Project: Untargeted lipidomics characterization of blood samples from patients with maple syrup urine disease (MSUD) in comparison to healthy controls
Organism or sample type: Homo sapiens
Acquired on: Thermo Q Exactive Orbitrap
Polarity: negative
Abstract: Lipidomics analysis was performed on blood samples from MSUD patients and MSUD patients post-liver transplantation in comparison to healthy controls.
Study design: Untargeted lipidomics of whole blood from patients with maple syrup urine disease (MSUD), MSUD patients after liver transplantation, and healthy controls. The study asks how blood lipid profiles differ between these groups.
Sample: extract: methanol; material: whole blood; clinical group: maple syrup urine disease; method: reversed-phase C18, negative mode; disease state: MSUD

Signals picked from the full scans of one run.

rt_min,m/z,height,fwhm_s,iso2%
4.73,238.9689,7.1e4,5,-
4.73,318.9745,4.8e4,3,-
4.73,463.0130,4.1e4,3,-
4.73,174.0013,3.2e4,3,-
4.73,447.0355,2.6e4,3,-
4.73,400.9985,2.6e4,3,-
4.73,399.9800,2.4e4,3,-
4.73,376.9881,2.2e4,4,-
4.73,318.9953,1.9e4,3,-
4.73,238.9889,1.7e4,3,-
4.73,503.2074,1.3e4,2,-
4.73,374.9382,1.3e4,3,-
4.73,174.9538,1.2e4,2,-
4.74,283.0290,1.7e5,4,13
4.74,316.9794,1.1e5,3,-
4.74,398.9825,8.0e4,3,-
4.74,143.9904,7.6e4,4,-
4.74,365.0322,7.2e4,3,-
4.74,362.9825,4.1e4,3,-
4.74,480.9860,3.6e4,3,-
4.74,407.0206,3.1e4,2,-
4.74,154.9465,2.9e4,3,-
4.74,400.9776,2.7e4,3,-
4.74,157.0348,2.4e4,3,-
4.74,320.9718,2.4e4,2,-
4.74,198.9751,2.4e4,3,-
4.74,419.2402,2.3e4,5,-
4.74,475.1750,2.1e4,4,-
4.74,444.9860,2.0e4,3,-
4.74,225.9945,1.4e4,2,-
4.74,460.9596,1.4e4,4,-
4.74,160.9786,1.3e4,3,-
4.74,483.1341,1.2e4,2,-
4.74,470.0333,1.2e4,5,-
4.75,171.0267,8.7e4,4,-
4.75,320.9978,6.4e4,4,-
4.75,325.0172,4.4e4,3,-
4.75,280.9789,3.7e4,3,-
4.75,172.9572,3.2e4,3,-
4.75,127.0001,3.1e4,3,-
